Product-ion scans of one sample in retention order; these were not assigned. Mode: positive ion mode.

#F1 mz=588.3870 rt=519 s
M/Z & height \\
117.0913 & 73 \\
133.0851 & 52 \\
175.1351 & 138 \\
195.1474 & 46 \\
199.1747 & 72 \\
200.8081 & 56 \\
227.1998 & 472 \\
228.2024 & 54 \\
233.1822 & 56 \\
271.2224 & 56 \\
291.1847 & 52 \\
350.2767 & 54 \\
472.9395 & 49 \\
558.0023 & 94 \\
585.4428 & 84 \\
585.9035 & 124 \\
586.4146 & 154 \\
588.3869 & 1000 \\

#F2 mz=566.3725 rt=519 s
M/Z & height \\
117.0543 & 84 \\
117.0952 & 90 \\
199.1694 & 93 \\
227.2023 & 1000 \\
242.1644 & 84 \\
271.2361 & 96 \\
282.2829 & 539 \\
283.2984 & 81 \\
299.3028 & 93 \\
310.3105 & 151 \\
311.3172 & 217 \\
345.1873 & 99 \\
347.7924 & 99 \\
349.0190 & 99 \\
513.5092 & 78 \\
563.3466 & 93 \\
564.3920 & 104 \\
566.3724 & 873 \\

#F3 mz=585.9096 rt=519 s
M/Z & height \\
87.0419 & 159 \\
144.1006 & 92 \\
171.1388 & 190 \\
199.1733 & 98 \\
227.2021 & 1000 \\
241.1928 & 105 \\
255.2310 & 112 \\
270.9187 & 136 \\
362.0095 & 98 \\
367.2595 & 122 \\
466.2770 & 92 \\
496.3126 & 119 \\
502.9844 & 88 \\
523.4202 & 125 \\
558.0248 & 139 \\
582.8618 & 159 \\
583.3937 & 98 \\
585.9163 & 156 \\

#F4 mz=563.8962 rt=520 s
M/Z & height \\
95.0871 & 144 \\
109.1054 & 182 \\
117.0912 & 275 \\
133.0840 & 140 \\
157.1238 & 131 \\
200.1750 & 144 \\
225.2838 & 140 \\
227.1987 & 1000 \\
228.2069 & 182 \\
231.2003 & 136 \\
282.2816 & 589 \\
310.3108 & 369 \\
311.3195 & 123 \\
528.4889 & 136 \\
561.3267 & 623 \\
562.3245 & 208 \\
562.3585 & 144 \\
563.8958 & 390 \\

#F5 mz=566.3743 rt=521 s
M/Z & height \\
81.0725 & 24 \\
90.0650 & 25 \\
117.0887 & 23 \\
123.1177 & 22 \\
227.2019 & 117 \\
233.1323 & 22 \\
281.2938 & 28 \\
282.2814 & 167 \\
283.2743 & 32 \\
305.1509 & 24 \\
310.3133 & 125 \\
311.3114 & 50 \\
328.3480 & 31 \\
397.2379 & 30 \\
544.8783 & 29 \\
563.9037 & 35 \\
564.3989 & 70 \\
566.3735 & 1000 \\

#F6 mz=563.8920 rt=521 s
M/Z & height \\
114.0674 & 167 \\
133.0856 & 157 \\
166.1020 & 289 \\
175.1326 & 147 \\
184.1751 & 152 \\
191.8946 & 157 \\
217.1262 & 157 \\
227.1999 & 819 \\
228.2122 & 162 \\
265.1568 & 181 \\
282.2774 & 157 \\
283.2495 & 147 \\
283.2800 & 201 \\
327.3337 & 186 \\
424.4252 & 147 \\
560.3795 & 162 \\
561.3299 & 1000 \\
563.8879 & 235 \\

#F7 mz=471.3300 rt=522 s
M/Z & height \\
107.9669 & 68 \\
162.9095 & 107 \\
174.9988 & 71 \\
192.2200 & 46 \\
203.0403 & 83 \\
212.2413 & 58 \\
282.8277 & 78 \\
402.7635 & 61 \\
435.3745 & 58 \\
438.9690 & 73 \\
468.3979 & 61 \\
469.2453 & 44 \\
469.3873 & 58 \\
471.3319 & 1000 \\

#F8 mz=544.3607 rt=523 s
M/Z & height \\
87.0465 & 76 \\
89.0610 & 79 \\
117.0904 & 97 \\
147.0043 & 94 \\
176.1353 & 97 \\
177.1097 & 85 \\
183.1043 & 85 \\
215.1492 & 111 \\
227.2018 & 774 \\
228.2086 & 185 \\
234.1788 & 126 \\
262.8422 & 106 \\
267.1774 & 82 \\
342.1725 & 103 \\
412.7748 & 100 \\
473.1292 & 79 \\
541.5455 & 109 \\
544.3531 & 1000 \\

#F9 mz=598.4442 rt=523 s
M/Z & height \\
81.0338 & 226 \\
87.0456 & 309 \\
115.0771 & 144 \\
115.1145 & 444 \\
117.0928 & 235 \\
155.0984 & 169 \\
173.1488 & 300 \\
185.1389 & 189 \\
203.1387 & 123 \\
214.1541 & 465 \\
233.1532 & 119 \\
278.9937 & 128 \\
371.2509 & 161 \\
407.3073 & 161 \\
595.4180 & 284 \\
595.9012 & 148 \\
596.3956 & 119 \\
598.4359 & 1000 \\

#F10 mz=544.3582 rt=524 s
M/Z & height \\
87.0452 & 64 \\
200.1224 & 76 \\
201.0367 & 88 \\
227.1993 & 401 \\
234.1678 & 64 \\
247.8302 & 93 \\
255.9905 & 71 \\
345.2246 & 64 \\
363.1790 & 66 \\
365.3470 & 78 \\
385.2120 & 66 \\
403.3026 & 83 \\
438.3022 & 93 \\
442.2929 & 73 \\
486.2958 & 78 \\
540.8984 & 98 \\
541.3502 & 73 \\
544.3589 & 1000 \\

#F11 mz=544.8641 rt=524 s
M/Z & height \\
81.0311 & 198 \\
175.1329 & 75 \\
186.1255 & 81 \\
219.2036 & 72 \\
227.2030 & 303 \\
228.1853 & 75 \\
243.1578 & 78 \\
257.0168 & 75 \\
283.2620 & 153 \\
284.2903 & 78 \\
303.2151 & 108 \\
426.7608 & 93 \\
452.9700 & 90 \\
494.0059 & 96 \\
534.1693 & 102 \\
540.4623 & 75 \\
542.5471 & 84 \\
544.8590 & 1000 \\

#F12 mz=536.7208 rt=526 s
M/Z & height \\
87.0474 & 87 \\
101.0564 & 110 \\
117.0943 & 319 \\
118.0894 & 104 \\
137.1302 & 93 \\
175.1309 & 226 \\
186.1274 & 159 \\
197.0617 & 87 \\
233.1750 & 226 \\
244.1692 & 96 \\
279.1762 & 130 \\
281.2964 & 174 \\
282.2816 & 1000 \\
283.2849 & 171 \\
299.3071 & 177 \\
312.3127 & 130 \\
371.2448 & 119 \\
514.4359 & 93 \\

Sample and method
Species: Homo sapiens
Acquired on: maXis
Study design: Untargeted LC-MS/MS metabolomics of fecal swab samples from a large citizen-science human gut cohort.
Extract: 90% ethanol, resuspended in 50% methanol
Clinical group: unhealthy (not otherwise specified)
Material: feces
Title: AmericanGut3K dataset
